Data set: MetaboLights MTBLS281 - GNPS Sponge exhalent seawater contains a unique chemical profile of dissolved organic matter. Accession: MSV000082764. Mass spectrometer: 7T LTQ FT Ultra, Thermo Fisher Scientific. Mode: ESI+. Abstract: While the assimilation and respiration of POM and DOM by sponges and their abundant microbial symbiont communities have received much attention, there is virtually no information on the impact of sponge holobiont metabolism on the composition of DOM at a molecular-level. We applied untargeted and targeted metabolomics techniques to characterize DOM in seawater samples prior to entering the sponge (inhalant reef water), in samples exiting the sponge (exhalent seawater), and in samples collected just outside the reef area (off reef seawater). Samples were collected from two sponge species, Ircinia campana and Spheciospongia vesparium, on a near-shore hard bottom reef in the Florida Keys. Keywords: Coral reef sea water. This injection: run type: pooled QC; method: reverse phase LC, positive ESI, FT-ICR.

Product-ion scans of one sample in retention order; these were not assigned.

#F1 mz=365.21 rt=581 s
M/Z	Height
147.020	180
175.133	41
178.200	29
187.103	174
231.082	506
232.078	67
263.120	32
276.099	31
281.154	878
282.128	89
285.140	35
289.044	33
292.086	57
293.197	29
301.168	39
302.241	63
303.151	35
304.043	45
305.079	55
306.216	43
309.204	97
317.185	31
318.173	34
319.096	183
320.262	228
321.234	927
322.187	149
328.328	65
329.142	119
330.298	35
333.244	61
336.149	40
337.105	53
346.256	368
347.171	999
348.125	956

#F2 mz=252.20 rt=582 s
M/Z	Height
181.145	21
192.079	48
193.100	34
196.069	53
206.073	129
207.227	33
208.113	53
210.119	48
216.035	45
220.040	29
223.093	21
233.998	999
235.030	120

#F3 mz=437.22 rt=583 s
M/Z	Height
126.031	80
169.999	121
171.066	35
238.013	40
252.251	42
277.000	29
309.965	34
311.182	164
332.242	30
348.210	37
356.133	33
357.085	49
363.127	178
364.086	140
365.122	34
374.239	30
375.179	141
376.222	154
377.334	54
378.413	29
383.067	34
390.294	35
391.219	95
392.230	101
393.172	144
394.152	57
400.332	36
401.151	169
402.126	50
405.381	57
407.930	56
409.134	49
418.224	224
419.127	999
420.148	353
428.093	42

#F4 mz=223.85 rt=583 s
M/Z	Height
121.044	27
127.940	54
137.090	20
137.900	28
149.020	89
150.001	27
151.092	30
153.102	71
153.979	22
159.051	25
163.033	168
163.975	68
165.048	108
167.128	57
177.042	121
178.078	157
179.172	69
180.052	91
181.017	81
182.074	41
182.899	47
187.049	32
191.006	30
192.017	40
193.019	22
195.041	133
195.968	82
204.976	999
206.026	931
206.963	84
208.127	26

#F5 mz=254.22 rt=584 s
M/Z	Height
86.071	26
87.992	90
100.117	26
101.035	63
101.936	145
129.955	32
142.164	188
147.972	106
148.967	23
161.933	115
169.836	39
180.098	153
181.043	25
183.985	55
189.898	27
191.054	20
194.093	73
196.100	29
207.078	32
208.072	228
209.130	43
210.263	64
211.964	80
218.117	57
219.149	46
222.023	68
222.856	32
225.181	42
226.158	41
227.027	30
236.108	999
237.061	267
237.932	29
240.077	26
245.275	28

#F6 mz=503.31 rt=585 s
M/Z	Height
175.167	21
177.026	80
221.120	63
265.095	59
309.054	59
353.011	22
359.261	28
371.295	46
376.330	24
397.064	57
415.203	99
423.162	21
429.312	36
431.837	25
439.329	33
440.978	84
442.323	37
443.049	40
444.321	41
449.144	28
457.164	62
458.147	73
459.270	204
460.201	50
467.151	101
468.099	55
470.263	26
470.924	29
472.373	30
485.120	999
486.160	324
493.974	59
494.664	38

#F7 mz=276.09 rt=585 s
M/Z	Height
110.014	35
136.030	22
160.161	53
172.130	20
175.165	22
176.116	21
187.073	22
188.146	48
189.220	42
201.187	26
202.079	27
203.121	21
203.901	35
206.116	54
207.181	81
212.094	23
214.027	38
215.104	27
216.027	86
220.157	20
226.066	22
229.162	34
230.177	222
231.126	89
232.049	98
233.118	27
234.086	55
241.094	22
245.299	30
246.136	44
247.247	47
248.226	54
257.167	177
258.087	999
259.066	126

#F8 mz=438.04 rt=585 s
M/Z	Height
238.151	84
265.115	35
266.020	53
275.195	29
293.148	45
294.017	33
310.147	105
311.041	549
340.309	31
348.148	29
356.262	33
364.052	44
364.996	43
373.191	32
374.235	37
375.207	70
376.178	148
377.218	52
378.189	95
384.292	29
391.086	60
392.119	144
393.193	114
394.251	164
401.161	75
402.149	123
403.112	44
405.161	32
406.138	74
408.323	31
410.244	35
419.088	562
420.102	999
421.018	180
428.694	38
429.489	42

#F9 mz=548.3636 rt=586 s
M/Z	Height
177.035	37
221.121	32
264.998	34
309.187	30
415.134	42
459.163	42
485.064	27
486.305	22
502.214	41
503.199	999
504.265	43
505.120	35
512.163	68
513.260	31
530.214	343
531.155	110
538.649	25
539.530	22

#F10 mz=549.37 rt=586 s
M/Z	Height
265.013	39
309.146	24
415.300	22
459.203	47
460.218	40
467.224	21
469.114	20
484.972	32
487.178	33
488.196	31
495.162	23
503.205	999
504.092	709
505.157	92
506.180	34
513.103	100
513.971	29
530.267	35
531.104	544
532.170	193
539.736	35
540.519	22

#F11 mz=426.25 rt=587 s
M/Z	Height
182.053	32
336.203	37
364.229	113
365.297	33
366.324	36
367.032	23
372.254	28
380.059	40
381.131	26
382.174	129
383.164	26
390.285	192
391.122	53
394.197	21
407.257	26
408.184	999
409.078	250

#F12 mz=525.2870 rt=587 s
M/Z	Height
266.124	32
335.288	29
393.307	36
423.240	26
434.474	28
443.042	28
453.223	42
463.055	53
463.776	50
465.217	49
475.053	52
476.108	36
479.094	113
480.136	53
481.182	193
482.269	57
488.348	47
489.136	161
490.144	65
493.167	47
494.133	28
497.245	28
506.334	87
507.150	999
508.271	282
516.102	33

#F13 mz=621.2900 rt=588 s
M/Z	Height
245.139	42
257.220	26
259.172	46
300.966	26
303.066	41
304.155	66
305.173	55
318.137	27
319.248	29
426.194	194
427.196	20
493.522	25
500.229	106
548.189	29
549.214	69
559.294	85
560.328	53
575.064	36
577.038	36
577.588	35
578.448	26
585.157	84
586.198	30
593.100	21
602.274	87
603.212	999
604.217	311
612.497	40

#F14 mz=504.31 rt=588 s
M/Z	Height
177.019	86
178.082	23
221.148	58
224.073	26
240.255	42
265.077	51
266.101	32
283.228	31
309.138	37
314.908	26
354.164	29
376.168	31
398.081	33
415.393	43
416.137	88
432.269	28
439.231	31
442.083	69
442.681	27
443.285	30
444.300	59
458.133	117
459.132	83
460.212	272
461.164	80
468.117	105
468.968	73
472.018	42
473.947	26
474.798	29
476.193	34
486.190	999
487.044	397
488.381	35
494.946	52
495.709	57

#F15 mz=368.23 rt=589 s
M/Z	Height
173.142	23
195.157	54
208.987	27
229.212	21
244.026	31
260.172	21
276.232	37
280.295	29
288.177	27
289.121	34
295.222	24
297.123	23
304.142	57
305.073	287
306.295	40
308.099	68
309.140	51
309.987	21
321.179	26
322.091	342
323.111	648
324.194	140
324.986	37
331.361	45
332.209	149
333.096	52
336.244	65
338.111	21
340.297	32
349.264	162
350.136	999
351.185	421

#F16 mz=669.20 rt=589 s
M/Z	Height
440.311	27
465.935	28
541.254	26
543.286	41
550.975	38
556.884	34
560.363	41
563.381	54
567.373	26
571.582	32
579.283	62
581.184	38
585.060	40
587.442	30
589.207	61
590.151	60
595.374	29
606.085	40
607.255	75
609.258	71
622.108	46
623.140	97
624.201	119
625.167	198
632.217	52
633.043	232
634.041	70
637.057	86
638.389	47
639.193	26
646.416	29
647.981	49
650.274	299
651.159	999
652.140	129
659.515	72

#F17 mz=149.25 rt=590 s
M/Z	Height
54.947	68
68.036	65
81.031	30
92.870	223
102.930	77
105.003	47
107.088	356
108.027	222
119.081	260
119.956	26
121.069	948
129.028	59
131.056	999
131.971	224

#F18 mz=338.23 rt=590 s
M/Z	Height
211.198	20
239.181	43
264.105	20
265.198	25
274.082	23
275.155	27
276.200	48
278.071	51
282.168	21
291.290	39
292.126	91
293.151	57
294.116	80
295.157	21
296.072	24
302.168	204
303.309	25
306.210	34
308.199	34
309.837	20
320.171	999
321.090	222

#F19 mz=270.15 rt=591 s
M/Z	Height
106.021	34
130.016	22
131.013	27
134.075	55
143.951	38
158.007	56
160.010	24
170.034	999
171.095	35
171.970	25
184.070	116
188.014	41
196.103	69
197.089	21
198.197	75
201.972	82
208.096	85
210.123	293
211.233	29
224.123	526
226.147	216
228.090	24
234.175	375
238.185	21
242.094	173
251.124	31
252.129	816
253.135	43

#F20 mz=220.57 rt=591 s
M/Z	Height
110.869	21
137.163	24
138.136	24
148.079	66
148.991	39
151.057	33
160.136	26
161.081	39
162.128	28
164.176	34
165.032	25
173.972	201
175.111	148
176.094	59
177.014	95
178.071	159
178.969	59
184.136	21
191.170	46
192.153	150
192.989	73
201.958	999
202.970	661
204.022	80
205.217	25
208.864	41

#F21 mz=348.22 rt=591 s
M/Z	Height
214.155	20
218.211	33
220.081	52
233.919	22
248.116	168
249.258	22
258.195	26
260.186	22
262.228	22
270.242	20
274.088	55
284.060	29
285.221	21
286.099	65
288.158	45
289.060	21
302.060	153
303.154	61
304.178	126
305.192	35
306.171	36
312.095	160
313.104	52
316.081	52
318.220	38
320.292	47
329.327	69
330.170	999
331.127	235
332.152	25
333.239	45
339.362	38

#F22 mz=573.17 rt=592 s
M/Z	Height
250.289	30
420.705	29
440.429	25
467.276	27
474.315	29
475.269	32
484.296	25
498.128	27
509.359	37
509.986	34
511.231	49
512.245	35
513.005	38
513.702	26
514.233	36
516.575	30
519.250	58
526.227	41
527.240	25
528.306	186
529.316	182
530.365	44
531.293	38
536.235	71
537.155	168
538.055	83
541.312	45
543.248	26
544.348	46
545.831	77
550.607	83
554.258	721
555.124	999
556.115	362
556.959	42
564.023	52

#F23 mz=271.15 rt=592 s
M/Z	Height
170.033	130
171.023	268
185.099	33
199.155	38
203.037	46
209.252	23
211.095	100
225.110	195
227.097	108
235.150	124
243.083	92
252.313	37
253.092	999
254.158	23

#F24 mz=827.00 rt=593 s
M/Z	Height
472.284	39
553.137	39
633.089	65
638.006	47
642.050	41
646.081	34
658.442	42
660.392	37
688.067	47
692.546	31
698.651	33
712.838	63
717.970	32
738.090	32
747.055	31
748.330	44
764.228	111
765.455	69
772.263	74
773.150	63
780.222	75
782.217	152
783.193	200
790.004	161
791.064	174
792.234	55
795.694	56
799.152	33
800.243	60
804.165	37
805.450	32
807.657	88
808.340	999
809.296	380
810.166	40
817.416	89

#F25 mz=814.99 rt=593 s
M/Z	Height
406.157	51
412.140	50
475.115	51
503.854	49
561.923	54
564.479	67
566.363	61
579.507	86
596.312	68
634.478	62
651.229	57
690.057	94
691.072	48
692.244	52
701.407	61
734.255	128
735.159	173
740.421	57
745.400	67
753.294	96
760.606	95
767.592	63
769.043	121
770.354	257
771.180	313
772.350	90
778.055	220
779.273	107
782.368	53
784.241	71
787.226	52
796.029	999
796.639	369
797.224	673
798.075	122
805.502	194

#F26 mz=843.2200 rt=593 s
M/Z	Height
508.391	42
512.113	37
526.244	41
538.312	41
561.310	35
588.857	36
599.257	48
610.484	36
645.344	40
662.337	92
682.420	37
689.702	39
707.224	93
724.152	51
731.444	84
744.377	54
763.012	45
769.335	50
771.302	63
780.229	150
781.136	96
781.706	59
796.218	53
797.565	59
798.928	134
806.627	73
807.378	56
811.424	139
815.353	35
819.643	75
821.399	41
822.471	88
824.258	376
825.147	999
826.180	50
834.127	70

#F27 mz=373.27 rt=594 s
M/Z	Height
138.027	62
155.958	145
169.974	24
186.028	24
188.099	999
327.191	25
328.209	46
329.298	35
330.299	23
337.176	27
341.158	30
354.169	63
355.079	225
356.158	105

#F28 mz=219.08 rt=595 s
M/Z	Height
146.977	999
148.027	31
173.131	30
175.057	26
177.047	51
190.902	48
200.032	27
201.025	276
202.038	41

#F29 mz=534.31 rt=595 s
M/Z	Height
235.097	24
407.157	22
445.308	25
446.179	22
460.369	21
471.150	25
472.220	45
473.126	21
475.135	20
488.079	51
488.987	37
490.176	122
491.028	41
498.206	64
499.104	149
503.051	22
515.307	37
516.136	552
517.170	999
524.710	22
525.244	29
525.864	34

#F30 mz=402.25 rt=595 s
M/Z	Height
236.207	118
284.233	20
296.086	23
298.171	29
304.188	37
312.171	35
338.194	25
339.013	29
342.163	30
356.236	107
357.103	70
358.163	98
359.328	49
366.133	96
367.065	67
370.332	59
372.351	39
374.193	45
375.369	20
384.196	999
385.013	311
392.729	26
